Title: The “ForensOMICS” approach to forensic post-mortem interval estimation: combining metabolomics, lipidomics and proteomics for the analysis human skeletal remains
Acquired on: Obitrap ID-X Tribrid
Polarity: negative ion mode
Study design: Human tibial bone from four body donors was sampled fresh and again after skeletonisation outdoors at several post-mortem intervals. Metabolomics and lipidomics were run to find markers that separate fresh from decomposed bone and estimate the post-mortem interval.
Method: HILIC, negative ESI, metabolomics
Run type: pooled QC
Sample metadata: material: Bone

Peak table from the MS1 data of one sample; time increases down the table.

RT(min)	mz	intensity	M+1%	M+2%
2.19	404.291	8.2e4	-	-
2.19	723.465	6.8e4	-	-
2.19	932.531	6.5e4	62	-
2.19	655.168	5.5e4	-	-
2.19	870.608	5.4e4	-	-
2.19	774.092	4.8e4	-	-
2.20	406.307	7.6e4	-	-
2.20	387.095	7.1e4	-	-
2.20	400.305	4.9e4	-	-
2.20	649.011	4.6e4	-	-
2.21	655.066	1.5e5	52	42
2.21	693.455	8.0e4	-	-
2.21	433.328	7.7e4	-	-
2.21	727.102	6.9e4	-	-
2.21	500.276	5.6e4	-	-
2.22	739.520	1.5e5	50	-
2.22	479.015	1.1e5	35	-
2.22	571.044	1.1e5	51	-
2.22	431.312	9.1e4	-	-
2.22	375.165	8.2e4	-	-
2.22	652.476	7.4e4	-	-
2.22	419.300	6.3e4	-	-
2.22	536.336	6.2e4	-	-
2.22	586.117	5.5e4	-	-
2.22	443.351	5.4e4	-	-
2.23	430.315	1.6e5	-	-
2.23	465.320	1.3e5	25	-
2.23	395.242	1.0e5	-	-
2.23	555.388	9.5e4	46	-
2.23	567.388	7.6e4	-	-
2.23	666.982	7.0e4	-	-
2.23	396.310	5.6e4	-	-
2.23	450.297	4.8e4	-	-
2.24	357.299	2.6e5	27	-
2.24	730.998	1.6e5	23	-
2.24	753.536	9.0e4	47	-
2.24	388.284	6.7e4	37	-
2.24	468.895	5.5e4	-	-
2.24	730.517	4.8e4	-	-
2.25	677.458	1.1e5	-	-
